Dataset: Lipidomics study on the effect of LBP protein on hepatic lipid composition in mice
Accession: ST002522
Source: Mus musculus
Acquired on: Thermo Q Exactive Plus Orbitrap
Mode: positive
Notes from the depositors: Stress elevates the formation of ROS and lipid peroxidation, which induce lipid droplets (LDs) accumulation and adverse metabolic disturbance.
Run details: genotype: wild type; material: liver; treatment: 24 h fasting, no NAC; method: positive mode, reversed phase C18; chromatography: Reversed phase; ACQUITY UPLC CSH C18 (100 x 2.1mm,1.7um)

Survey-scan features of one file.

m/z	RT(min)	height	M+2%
399.2520	13.03	1.1e6	-
808.6445	13.03	1.0e6	-
810.6414	13.03	1.0e6	-
603.4393	13.03	8.8e5	-
441.2991	13.03	7.5e5	-
911.7497	13.03	6.9e5	-
954.7702	13.03	6.0e5	-
894.6931	13.05	5.2e6	21
1245.0271	13.05	1.8e6	-
301.2243	13.05	1.5e6	-
1652.3719	13.05	1.4e6	-
367.3195	13.05	1.3e6	-
816.1211	13.05	1.3e6	-
631.5647	13.05	1.2e6	-
1486.2493	13.05	9.5e5	-
455.3142	13.05	7.8e5	-
209.4169	13.05	7.7e5	-
786.6379	13.05	7.1e5	-
209.4226	13.05	5.5e5	-
339.2886	13.07	3.7e6	-
605.5489	13.07	2.3e6	-
1460.2306	13.07	2.1e6	58
860.7326	13.07	1.3e6	-
687.5323	13.07	1.2e6	-
1295.1104	13.07	8.4e5	-
832.5824	13.07	8.1e5	-
623.5608	13.07	6.8e5	-
955.7747	13.07	6.3e5	-
694.5974	13.10	1.3e7	12
645.5423	13.10	1.3e7	-
671.5592	13.10	4.8e6	-
661.5163	13.10	3.1e6	-
1268.0949	13.10	1.4e6	-
780.5499	13.10	7.4e5	-
722.6284	13.12	4.1e6	14
699.5520	13.12	1.9e6	-
905.6668	13.12	1.1e6	-
715.5273	13.12	9.2e5	-
788.6116	13.12	6.5e5	-
720.6130	13.16	4.7e6	-
